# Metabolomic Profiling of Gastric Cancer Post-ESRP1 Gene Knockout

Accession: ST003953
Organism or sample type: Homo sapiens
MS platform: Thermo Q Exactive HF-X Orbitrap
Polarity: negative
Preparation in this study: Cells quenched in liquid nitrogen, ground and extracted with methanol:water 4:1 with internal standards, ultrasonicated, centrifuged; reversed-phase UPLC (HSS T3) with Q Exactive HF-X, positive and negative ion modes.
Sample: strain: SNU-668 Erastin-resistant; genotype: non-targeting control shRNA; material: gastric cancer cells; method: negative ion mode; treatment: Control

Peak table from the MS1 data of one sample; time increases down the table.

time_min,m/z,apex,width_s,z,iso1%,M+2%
6.90,118.9319,2.7e5,47,-,-,-
6.91,132.8992,2.5e6,12,-,-,-
6.91,101.9231,4.2e5,35,-,-,-
6.91,146.9738,3.2e5,12,-,-,-
6.91,381.8051,2.7e5,6,-,-,-
6.91,861.5475,2.7e5,7,-,-,-
6.91,577.5724,2.7e5,3,-,-,-
6.92,363.8069,2.7e5,5,-,-,-
6.93,734.5334,6.1e5,2,-,-,-
6.93,83.9742,3.0e5,16,-,-,-
6.93,356.7098,2.9e5,10,-,-,-
6.93,163.8462,2.8e5,3,-,-,-
6.93,330.7532,2.7e5,11,-,-,-
6.93,264.8800,6.8e5,28,-,-,-
6.93,720.4966,5.7e5,4,1,68,-
6.93,195.8206,2.9e5,6,-,-,-
6.93,571.6537,2.8e5,4,-,-,-
6.94,134.8963,1.1e6,18,-,-,-
6.94,398.6942,3.1e5,12,-,-,-
6.95,116.9042,3.4e5,16,-,-,-
6.96,471.6918,2.8e5,6,-,-,-
6.97,764.5217,3.8e5,6,-,-,-
6.97,570.6453,3.4e5,6,-,-,-
6.97,382.7937,3.3e5,17,-,-,-
6.97,746.5120,1.2e6,3,1,54,-
6.97,158.9822,7.1e5,9,-,-,-
6.97,182.8336,2.8e5,10,-,-,-
6.98,142.9280,4.6e5,20,-,-,-
6.98,90.9867,3.8e5,34,-,-,-
6.98,100.9142,3.2e5,28,-,-,-
6.98,134.9267,3.1e5,19,-,-,-
6.98,536.5759,3.0e5,4,-,-,-
6.99,179.8396,3.4e6,32,-,-,-
6.99,181.8367,3.2e6,30,-,-,-
6.99,128.9585,1.6e6,17,-,-,-
6.99,118.9232,1.2e6,23,-,-,-
6.99,183.8337,1.1e6,14,-,-,-
6.99,179.8916,9.3e5,11,-,-,-
6.99,145.9226,8.7e5,35,-,-,-
6.99,131.9146,7.2e5,32,-,-,-
6.99,220.8980,6.9e5,27,-,-,-
6.99,180.9723,4.3e5,6,-,-,-
6.99,238.9312,3.8e5,13,-,-,-
6.99,93.0068,3.0e5,9,-,-,-
6.99,85.0032,2.8e5,5,-,-,-
7.00,349.8571,3.7e5,28,-,-,-
7.00,233.1541,3.6e5,21,-,-,-
7.00,302.8349,3.3e5,13,-,-,-
7.00,304.7428,3.2e5,23,-,-,-
7.00,230.8995,3.1e5,10,-,-,-
7.00,552.5501,2.7e5,5,-,-,-
7.01,136.8977,4.0e5,35,-,-,-
7.01,132.9508,3.0e5,35,-,-,-
7.01,146.9580,8.5e5,5,-,-,-
7.01,158.9667,6.8e5,12,-,-,-
7.01,180.8411,3.1e5,21,-,-,-
7.02,221.9023,4.5e5,24,-,-,-
7.02,210.9492,3.3e5,10,-,-,-
7.02,244.8763,3.2e5,17,-,-,-
7.02,579.5692,2.8e5,11,-,-,-
7.04,136.8620,1.0e6,48,-,-,-
7.04,714.5067,6.7e5,4,1,48,-
7.04,106.0399,6.5e5,3,-,-,-
7.04,495.7245,3.3e5,3,-,-,-
7.05,134.8963,1.3e6,12,-,-,-
7.05,740.5229,6.6e5,5,1,43,-
7.05,98.9479,3.2e5,34,-,-,-
7.05,191.8542,3.1e5,4,-,-,-
7.05,244.9528,3.5e5,24,-,-,-
7.07,115.9245,5.2e5,26,-,-,-
7.08,134.8996,4.7e5,11,-,-,-
7.08,255.8218,3.5e5,12,-,-,-
7.08,197.8177,3.2e5,3,-,-,-
7.08,313.8801,2.8e5,9,-,-,-
7.09,132.8992,3.3e6,10,-,-,-
7.09,161.9127,2.7e6,36,-,-,-
7.09,169.8626,2.1e6,26,-,-,-
7.09,200.8582,1.6e6,10,-,-,-
7.09,258.9005,1.5e6,8,1,24,-
7.09,748.5271,1.4e6,4,1,50,-
7.09,171.8597,1.2e6,17,-,-,-
7.09,167.8359,7.8e5,20,-,-,-
7.09,169.8331,7.8e5,15,-,-,-
7.09,780.4684,4.9e5,4,-,-,-
7.09,134.8989,3.9e5,12,-,-,-
7.09,722.5118,2.3e6,3,1,38,10
7.09,150.8887,4.6e5,23,-,-,-
7.09,807.4888,4.3e5,5,-,-,-
7.09,171.8307,4.0e5,18,-,-,-
7.09,115.9149,4.0e5,9,-,-,-
7.09,201.8583,3.5e5,18,-,-,-
7.10,311.9741,3.7e5,16,-,-,-
7.10,134.8874,3.5e5,3,-,-,-
7.10,602.5944,3.5e5,4,-,-,-
7.11,178.8434,2.8e5,35,-,-,-
7.11,134.9267,2.8e5,10,-,-,-
7.12,115.9432,1.1e6,23,-,-,-
7.12,181.8886,2.9e5,3,-,-,-
7.12,381.8051,2.9e5,18,-,-,-
7.13,117.9239,8.9e5,30,-,-,-
7.13,380.7969,6.4e5,25,-,-,-
7.13,497.7219,3.2e5,22,-,-,-
7.13,92.9435,6.3e5,58,-,-,-
7.13,245.8929,6.1e5,27,-,-,-
7.13,555.6802,3.3e5,17,-,-,-
7.13,407.8156,3.0e5,19,-,-,-
7.13,198.0320,2.8e5,8,-,-,-
7.14,572.4804,7.8e5,3,1,57,46
7.14,218.9307,5.3e5,26,-,-,-
7.14,526.6641,2.9e5,8,-,-,-
7.15,216.9335,1.2e6,38,-,-,-
7.15,115.8958,1.0e6,25,-,-,-
7.15,212.8388,8.2e5,28,-,-,-
7.15,394.7736,7.5e5,27,-,-,-
7.15,599.4994,7.3e5,3,-,-,-
7.15,218.8736,5.8e5,29,-,-,-
7.15,347.8601,5.6e5,12,-,-,-
7.15,421.7925,4.5e5,23,-,-,-
7.15,621.5535,3.4e5,27,-,-,-
7.15,679.5117,3.0e5,11,-,-,-
7.16,340.8093,6.7e5,31,-,-,-
7.16,119.9228,6.5e5,19,-,-,-
7.16,289.9018,4.8e5,12,-,-,-
7.16,305.8756,4.4e5,16,-,-,-
7.16,481.7477,3.8e5,25,-,-,-
7.16,299.8135,3.7e5,31,-,-,-
7.16,646.5754,3.0e5,14,-,-,-
7.17,132.8992,2.7e6,10,-,-,-
7.17,295.8195,2.7e6,31,-,-,-
7.17,148.9692,1.7e6,39,-,-,-
7.17,235.8638,1.7e6,32,-,-,-
7.17,100.9249,1.3e6,35,-,-,-
7.17,262.8830,1.0e6,33,-,-,-
7.17,145.9487,8.6e5,33,-,-,-
7.17,429.7073,7.9e5,25,-,-,-
7.17,158.9818,7.3e5,9,-,-,-
7.17,181.8989,5.1e5,12,-,-,-
7.17,452.7320,4.8e5,20,-,-,-
7.17,261.8666,3.9e5,12,-,-,-
7.17,438.7551,3.8e5,25,-,-,-
7.17,263.8638,3.8e5,10,-,-,-
7.17,413.7333,3.7e5,27,-,-,-
7.17,405.8184,3.4e5,26,-,-,-
7.17,532.6555,3.3e5,3,-,-,-
7.17,119.9503,2.7e5,3,-,-,-
7.17,206.9210,8.7e5,28,-,-,-
7.17,158.9823,6.6e5,10,-,-,-
7.17,187.9775,4.4e5,33,-,-,-
7.17,510.6901,3.4e5,3,-,-,-
7.17,116.9045,2.8e5,11,-,-,-
7.18,320.8414,1.3e6,29,-,-,-
7.18,514.6841,4.2e5,27,-,-,-
7.18,382.7937,3.6e5,11,-,-,-
7.18,331.7618,3.1e5,18,-,-,-
7.19,138.8744,8.0e5,32,-,-,-
7.19,158.9669,5.9e5,8,-,-,-
7.19,324.8353,4.6e5,9,-,-,-
7.19,164.9371,3.9e5,17,-,-,-
7.19,644.5783,3.6e5,12,-,-,-
7.20,243.9527,2.6e6,33,-,-,-
7.20,293.8227,2.2e6,33,-,-,-
7.20,237.8609,1.6e6,32,-,-,-
7.20,396.7708,1.1e6,29,-,-,-
7.20,398.7677,6.5e5,12,-,-,-
7.20,239.8579,6.0e5,13,-,-,-
7.20,423.7896,4.8e5,16,-,-,-
7.20,228.9023,3.9e5,12,-,-,-
7.20,386.7145,3.6e5,19,-,-,-
7.20,440.7520,3.1e5,6,-,-,-
7.20,329.8541,3.0e5,9,-,-,-
7.20,613.6387,2.9e5,9,-,-,-
7.20,170.8701,2.8e5,4,-,-,-
7.20,337.7962,2.8e5,9,-,-,-
7.20,479.7506,2.7e5,11,-,-,-
7.21,113.9252,3.8e6,6,-,-,-
7.21,130.9912,3.0e6,27,-,-,-
7.21,179.9019,2.1e6,34,-,-,-
7.21,322.8384,1.3e6,32,-,-,-
7.21,353.7782,1.0e6,29,-,-,-
7.21,120.9266,9.7e5,38,-,-,-
7.21,355.7751,6.7e5,25,-,-,-
7.21,280.8540,6.2e5,23,-,-,-
7.21,351.7810,6.1e5,13,-,-,-
7.21,187.9336,5.9e5,24,-,-,-
7.21,635.5300,4.9e5,7,-,-,-
7.21,365.8310,4.7e5,12,-,-,-
7.21,226.9624,3.4e5,10,-,-,-
7.21,330.7531,3.1e5,18,-,-,-
7.21,255.9215,3.0e5,6,-,-,-
7.21,177.9048,3.1e6,36,-,-,-
7.21,204.9240,1.9e6,34,-,-,-
7.21,338.8123,1.6e6,26,-,-,-
7.21,336.8154,1.6e6,30,-,-,-
7.21,297.8166,1.4e6,30,-,-,-
7.21,147.9620,1.1e6,38,-,-,-
7.21,530.6583,6.7e5,9,-,-,-
7.21,528.6612,5.9e5,12,-,-,-
7.21,456.7261,5.8e5,9,-,-,-
7.21,431.7044,4.3e5,8,-,-,-
7.21,462.6439,4.2e5,29,-,-,-
